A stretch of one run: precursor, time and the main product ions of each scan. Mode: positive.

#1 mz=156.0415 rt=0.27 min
strong (>30%): 156.0423 96.9213
medium (5-30%): 110.0679 98.9191

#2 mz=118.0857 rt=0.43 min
strong (>30%): 118.0849
medium (5-30%): 103.0558

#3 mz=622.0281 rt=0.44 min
strong (>30%): 622.0311
medium (5-30%): 457.9845 393.9700 477.9851 540.0015 243.9398 331.9535 414.0078 245.9341 486.4581 349.9612 541.0004
weak (<5%): 370.9541 494.0344 186.0147 496.5155 288.9448 274.9279 334.8839 224.9759 225.9332 271.9301

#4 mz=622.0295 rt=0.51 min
strong (>30%): 622.0333
medium (5-30%): 540.0026 455.9932 280.9802 289.9398 393.9613 541.0415 478.0867 287.9477 269.9518 365.9791 558.0021 265.9451
weak (<5%): 340.9106 379.9346 250.9098 305.9633 389.8216 332.9375 269.8923 311.9350 331.9478

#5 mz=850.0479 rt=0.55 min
strong (>30%): 808.0016
medium (5-30%): 850.0416 319.9340 675.9960 808.9830 563.9680 676.9697 203.9669 614.4818 235.9705 388.9947 546.6058 547.9058
weak (<5%): 184.9734 241.1538 533.4183 546.0201 359.9465 337.0824 380.9254 664.8884 245.9324

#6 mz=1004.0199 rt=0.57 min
strong (>30%): 943.9910
medium (5-30%): 944.9626 670.8646 916.5333 80.0475 766.7408 869.4566 729.2908 844.9491 864.7497 84.0801 721.7843 837.4345 637.9222 638.9407 783.9406 874.6701 522.7972 628.8096 785.9139 872.2266 757.8001

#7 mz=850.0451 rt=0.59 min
strong (>30%): 808.0002 809.0025
medium (5-30%): 850.0555 543.9807 675.9788 245.9371 431.9499 505.8867
weak (<5%): 575.8412 676.9650 695.9706 175.9880 292.9506 634.2082 568.8389 655.9702 84.9677 500.7528 594.8848 675.6733 146.0060 340.9762

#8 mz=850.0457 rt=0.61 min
strong (>30%): 808.0071 850.0352
medium (5-30%): 808.9926 675.9221 807.9222 794.8220 543.9727 808.2587 175.9990 319.9341 453.7892 320.9245 554.8622 658.9099 676.0239 471.9649 746.8174 360.9384 258.9624 359.9434 612.7872 673.9130

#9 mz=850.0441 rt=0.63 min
strong (>30%): 808.0036 850.0479
medium (5-30%): 808.9999 675.9713 807.9294 563.9603
weak (<5%): 225.1096 319.9386 543.9667 411.9582 434.9434 593.9503 598.7450 250.9118 360.9236 451.9574 628.2338 260.9622 322.9062 449.2536 473.7971 724.8306

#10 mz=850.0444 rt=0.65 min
strong (>30%): 808.0013 850.0460
medium (5-30%): 675.9833 175.9855 809.0045 471.9609 237.9388 360.0614 144.0173 245.9342 499.8598 622.7324 584.4260 739.3516 391.9420 431.9296 675.5084 266.9229 307.9720 345.9704 348.9820 340.9202

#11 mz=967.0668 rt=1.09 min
strong (>30%): 922.0098
medium (5-30%): 923.0027 789.9985
weak (<5%): 924.0031 721.7911 677.9485 921.9061 790.9750 295.9308 246.9982 245.9369 397.2959 688.7277 638.7435 757.8866 319.9425 527.8174 255.9751 921.6495 963.0765 922.8029 807.9885

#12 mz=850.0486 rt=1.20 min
strong (>30%): 808.0008 850.0504
medium (5-30%): 809.0106 411.9326 543.9597 675.9314 175.9796 431.9539 319.9418 675.9924 657.7715 807.9080 322.9001 217.0714 488.8162 579.3289 750.6355 808.9627 848.0975 237.9576 261.0201 463.8169

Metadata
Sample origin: Mus musculus
MS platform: Bruker impact HD (Q-TOF)
Time: embryonic day 17.5
Data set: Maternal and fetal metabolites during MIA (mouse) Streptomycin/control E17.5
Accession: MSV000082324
